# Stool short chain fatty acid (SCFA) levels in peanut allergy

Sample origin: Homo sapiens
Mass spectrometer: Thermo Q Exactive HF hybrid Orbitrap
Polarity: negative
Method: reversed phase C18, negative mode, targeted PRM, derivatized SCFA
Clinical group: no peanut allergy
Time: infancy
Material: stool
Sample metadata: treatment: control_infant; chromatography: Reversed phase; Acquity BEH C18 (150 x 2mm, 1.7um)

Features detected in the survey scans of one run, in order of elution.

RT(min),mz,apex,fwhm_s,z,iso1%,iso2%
4.42,224.999,4.8e4,94,-,-,-
4.46,157.011,1.7e5,120,-,-,-
4.46,171.027,4.1e4,98,-,-,-
4.48,182.921,4.7e4,17,-,-,-
4.49,218.982,5.1e4,81,-,-,-
4.49,215.010,3.6e4,2,-,-,-
4.52,233.947,5.4e4,47,-,-,-
4.52,170.944,9.4e4,168,-,-,-
4.54,180.923,1.2e5,80,-,-,-
4.54,215.010,5.7e4,2,-,-,-
4.54,182.921,4.5e4,63,-,-,-
4.67,215.010,3.7e4,1,-,-,-
4.70,254.079,3.5e4,4,-,-,-
4.70,172.941,3.1e4,66,-,-,-
4.73,210.052,6.4e4,4,1,9,-
4.77,229.988,3.0e4,4,-,-,-
4.78,215.010,5.5e4,1,-,-,-
4.80,224.068,2.9e4,3,-,-,-
4.84,179.936,6.0e4,53,-,-,-
4.85,215.010,6.0e4,1,-,-,-
4.91,215.010,5.5e4,2,-,-,-
4.96,215.868,7.5e4,31,-,-,-
4.97,197.963,7.6e4,85,-,-,-
5.07,205.936,6.2e4,2,-,-,-
5.15,215.010,3.9e4,3,-,-,-
5.16,331.067,1.7e5,3,1,15,-
5.17,263.079,1.6e6,4,1,13,1
5.17,299.056,3.5e4,4,-,-,-
5.17,393.038,3.2e4,4,1,18,-
5.17,399.054,4.6e4,4,1,18,-
5.18,326.075,8.0e4,4,1,15,-
5.20,215.010,3.5e4,4,-,-,-
5.26,178.815,3.9e4,87,-,-,-
5.29,294.110,5.5e5,3,1,13,-
5.29,340.116,8.5e4,3,1,12,-
5.29,357.106,7.8e4,3,1,15,-
5.29,362.098,6.1e4,3,1,18,-
5.29,226.997,5.6e4,25,-,-,-
5.29,330.087,4.6e4,3,-,-,-
5.29,408.103,3.4e4,3,1,20,-
5.37,232.915,9.1e4,226,-,-,-
5.37,265.095,2.9e4,3,-,-,-
5.38,215.010,4.6e4,1,-,-,-
5.40,391.138,6.0e4,3,1,14,-
5.43,194.924,5.6e4,15,-,-,-
5.46,292.056,6.2e4,3,-,-,-
5.47,224.068,1.1e6,3,1,10,1
5.47,287.064,7.8e4,3,1,12,-
5.47,260.045,3.9e4,3,-,-,-
5.51,173.081,3.8e4,4,-,-,-
5.53,180.041,2.1e6,9,1,7,-
5.53,226.997,5.3e4,2,-,-,-
5.53,205.936,5.6e4,5,-,-,-
5.53,276.933,4.4e4,8,-,-,-
5.54,248.029,5.5e4,8,1,13,-
5.54,243.037,1.1e5,9,-,-,-
5.55,216.018,6.4e4,9,1,9,-
5.57,194.924,5.2e4,15,-,-,-
5.57,238.083,5.8e4,4,1,14,-
5.59,205.936,5.3e4,4,-,-,-
5.63,268.094,5.7e4,3,-,-,-
5.65,196.069,3.1e4,1,-,-,-
5.67,197.026,1.3e5,1,-,-,-
5.69,197.124,1.2e5,3,-,-,-
5.70,321.942,3.3e4,5,-,-,-
5.71,153.052,7.5e4,2,-,-,-
5.71,294.975,4.5e4,7,-,-,-
5.71,234.050,4.0e4,6,-,-,-
5.71,312.073,3.1e4,6,-,-,-
5.72,431.137,9.3e4,6,1,20,35
5.72,331.970,6.0e4,7,-,-,-
5.72,295.044,4.6e4,5,-,-,-
5.72,299.002,5.0e4,7,-,-,-
5.72,295.965,4.7e4,10,-,-,-
5.72,232.046,3.9e4,6,-,-,-
5.72,431.128,3.2e4,6,-,-,-
5.73,233.053,3.4e6,6,-,-,-
5.73,235.050,1.0e6,6,1,9,-
5.73,260.072,8.0e5,8,1,9,-
5.73,198.073,5.5e5,6,-,-,-
5.73,311.070,3.1e5,8,-,-,-
5.73,409.987,3.0e5,6,1,14,-
5.73,341.999,2.3e5,6,1,9,-
5.73,178.025,1.0e5,6,1,11,-
5.73,287.108,8.6e4,5,-,-,-
5.73,293.967,8.0e4,11,-,-,-
5.73,296.973,4.0e4,7,-,-,-
5.73,215.010,3.7e4,2,-,-,-
5.73,150.019,3.1e4,3,-,-,-
5.73,153.063,3.0e4,6,-,-,-
5.73,277.003,3.0e4,8,-,-,-
5.73,197.075,5.8e7,6,1,9,1
5.73,196.069,5.2e5,6,-,-,-
5.73,265.064,2.6e5,6,-,-,-
5.73,311.935,3.9e4,6,-,-,-
5.74,395.160,2.4e5,5,1,18,-
5.74,154.069,8.3e4,5,-,-,-
5.74,285.093,4.4e4,5,-,-,-
5.74,477.974,4.3e4,5,-,-,-
5.74,406.968,1.2e5,6,1,18,-
